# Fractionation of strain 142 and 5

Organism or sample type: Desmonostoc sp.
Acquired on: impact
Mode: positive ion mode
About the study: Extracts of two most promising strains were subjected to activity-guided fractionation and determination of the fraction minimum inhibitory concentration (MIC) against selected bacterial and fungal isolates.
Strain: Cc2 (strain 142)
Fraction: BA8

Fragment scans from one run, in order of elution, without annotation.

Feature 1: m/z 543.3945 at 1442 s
253.1089;0.05
543.3911;1.00

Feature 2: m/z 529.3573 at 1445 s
237.1129;1.00
238.1166;0.15
315.2329;0.05
529.3592;0.32

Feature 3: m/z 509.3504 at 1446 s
283.1788;0.04
451.3075;0.09
507.3443;0.25
509.3503;1.00

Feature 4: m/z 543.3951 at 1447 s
543.3878;1.00

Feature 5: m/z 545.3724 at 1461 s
195.1048;0.01
545.3718;1.00

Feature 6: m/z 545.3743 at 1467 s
543.3580;0.02
543.3916;0.02
545.3724;1.00

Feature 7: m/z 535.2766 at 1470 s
533.3387;0.09
533.3705;0.11
535.2771;1.00

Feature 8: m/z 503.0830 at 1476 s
116.0540;0.47
117.0573;0.04
172.1179;1.00
173.1201;0.09
174.1135;0.04
501.3815;0.51

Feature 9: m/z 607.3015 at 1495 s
547.2730;0.04
605.3992;0.17
607.2977;1.00

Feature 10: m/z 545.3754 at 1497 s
543.3525;0.02
543.3792;0.02
545.3730;1.00

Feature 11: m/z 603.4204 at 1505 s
603.4146;1.00

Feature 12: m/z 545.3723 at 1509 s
543.3868;0.01
545.3724;1.00

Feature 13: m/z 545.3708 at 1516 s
543.3690;0.02
545.3724;1.00

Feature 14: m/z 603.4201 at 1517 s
603.4133;1.00

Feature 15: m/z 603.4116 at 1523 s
602.3212;0.04
603.3185;0.03
603.4135;1.00

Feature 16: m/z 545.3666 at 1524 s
545.3728;1.00

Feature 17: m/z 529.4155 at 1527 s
527.4311;0.03
529.4126;1.00

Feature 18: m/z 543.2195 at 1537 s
543.3611;0.17
543.4323;1.00

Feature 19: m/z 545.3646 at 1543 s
543.3543;0.01
543.4301;0.09
545.3707;1.00

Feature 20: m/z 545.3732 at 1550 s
543.3704;0.02
543.4282;0.08
545.3720;1.00

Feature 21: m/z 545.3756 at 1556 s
543.4367;0.02
545.3721;1.00

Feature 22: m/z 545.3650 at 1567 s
545.3724;1.00

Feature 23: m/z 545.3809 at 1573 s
545.3723;1.00

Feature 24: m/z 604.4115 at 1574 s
603.4139;1.00
604.4189;0.34

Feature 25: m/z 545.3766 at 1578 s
545.3719;1.00

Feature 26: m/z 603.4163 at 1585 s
603.4143;1.00

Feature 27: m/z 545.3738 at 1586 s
544.3618;0.01
545.3722;1.00

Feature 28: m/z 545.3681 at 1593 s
545.3726;1.00

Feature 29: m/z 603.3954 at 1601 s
603.4131;1.00

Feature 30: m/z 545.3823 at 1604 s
543.3473;1.00

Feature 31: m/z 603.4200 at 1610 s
603.4149;1.00

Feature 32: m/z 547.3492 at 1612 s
545.3721;1.00
547.3541;0.39

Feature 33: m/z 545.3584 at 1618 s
545.3723;1.00

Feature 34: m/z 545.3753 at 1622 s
543.3607;0.01
543.4197;0.01
545.3715;1.00

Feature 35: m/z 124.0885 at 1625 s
106.0659;0.26
107.0744;0.17
108.0784;0.06
120.0807;0.07
121.0897;0.16
122.0977;1.00
124.0885;0.50

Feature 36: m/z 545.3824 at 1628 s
543.3608;1.00

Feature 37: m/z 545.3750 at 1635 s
543.3666;0.01
545.3729;1.00

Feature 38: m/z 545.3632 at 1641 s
545.3724;1.00

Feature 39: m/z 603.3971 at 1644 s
603.4143;1.00

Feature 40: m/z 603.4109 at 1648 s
603.4128;1.00

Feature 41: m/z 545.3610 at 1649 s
226.9539;1.00
543.3629;0.81

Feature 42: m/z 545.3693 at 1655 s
543.3561;0.01
545.3710;1.00

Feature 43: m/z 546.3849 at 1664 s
226.9518;1.00

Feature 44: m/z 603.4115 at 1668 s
601.4722;0.02
603.4146;1.00

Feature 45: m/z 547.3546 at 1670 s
545.3711;1.00
547.3563;0.34

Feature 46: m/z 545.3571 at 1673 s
226.9557;0.95
543.3543;1.00

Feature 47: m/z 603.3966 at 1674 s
601.4785;1.00

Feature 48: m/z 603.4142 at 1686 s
226.9539;0.02
603.4132;1.00

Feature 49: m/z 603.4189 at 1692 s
603.4128;1.00

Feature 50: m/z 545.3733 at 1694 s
543.3586;0.01
545.3714;1.00

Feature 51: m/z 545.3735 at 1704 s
543.3626;0.01
545.3717;1.00

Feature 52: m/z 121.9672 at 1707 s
106.0655;0.78
107.0724;1.00
120.0828;0.32

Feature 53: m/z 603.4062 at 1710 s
603.3287;0.02
603.4140;1.00

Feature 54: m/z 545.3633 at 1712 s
545.3711;1.00

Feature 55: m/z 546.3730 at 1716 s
158.9653;0.08
226.9548;0.07
546.3760;1.00

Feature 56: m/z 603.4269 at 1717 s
603.4135;1.00

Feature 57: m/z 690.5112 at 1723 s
667.1780;0.03
690.5132;1.00

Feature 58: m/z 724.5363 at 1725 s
226.9559;0.03
700.8541;0.02
724.5351;1.00

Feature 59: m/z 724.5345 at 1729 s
226.9560;0.03
352.8054;0.01
701.1815;0.02
701.5366;0.01
711.6595;0.01
712.6277;0.01
722.4607;0.02
722.5046;0.02
722.7677;0.01
724.5336;1.00

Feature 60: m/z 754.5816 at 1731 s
226.9533;0.07
734.8835;0.02
738.5285;0.02
739.0219;0.02
739.4840;0.02
740.0908;0.02
740.2747;0.02
742.2711;0.02
753.0319;0.02
754.5791;1.00
